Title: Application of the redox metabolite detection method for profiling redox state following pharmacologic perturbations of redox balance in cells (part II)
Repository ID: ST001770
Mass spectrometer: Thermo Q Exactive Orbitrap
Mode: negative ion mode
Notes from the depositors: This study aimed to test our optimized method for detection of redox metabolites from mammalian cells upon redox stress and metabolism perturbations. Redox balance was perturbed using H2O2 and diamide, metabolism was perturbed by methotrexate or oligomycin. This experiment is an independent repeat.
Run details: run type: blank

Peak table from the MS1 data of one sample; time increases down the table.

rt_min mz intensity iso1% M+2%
14.77 338.897 1.9e4 - -
14.77 288.895 1.7e4 - -
14.77 414.846 1.5e4 - -
14.81 248.973 3.7e4 - -
14.81 137.987 2.9e4 - -
14.81 195.906 2.2e4 - -
14.81 297.885 2.1e4 - -
14.81 93.001 1.9e4 - -
14.81 141.056 1.8e4 - -
14.81 314.899 1.6e4 - -
14.81 272.883 1.6e4 - -
14.81 258.921 1.6e4 - -
14.85 208.935 2.2e4 - -
14.85 232.925 2.2e4 - -
14.85 111.045 1.8e4 - -
14.88 198.924 3.2e4 - -
14.88 93.018 2.1e4 - -
14.88 224.907 2.0e4 - -
14.88 268.925 1.8e4 - -
14.88 212.950 1.5e4 - -
14.88 139.077 1.5e4 - -
14.92 74.033 2.4e4 - -
14.92 88.040 2.0e4 - -
14.92 74.025 1.9e4 - -
14.92 194.940 1.9e4 - -
14.92 86.025 1.8e4 - -
14.92 174.954 1.7e4 - -
14.92 225.150 1.6e4 - -
14.92 344.853 1.6e4 - -
14.92 170.102 1.5e4 - -
14.96 258.892 3.7e4 - -
14.96 96.960 2.6e4 - -
14.96 163.077 1.8e4 - -
14.96 126.020 1.7e4 - -
14.96 151.077 1.7e4 - -
14.96 113.036 1.6e4 - -
14.96 83.014 1.5e4 - -
14.99 159.067 2.5e4 - -
14.99 242.914 1.7e4 - -
14.99 290.029 1.7e4 - -
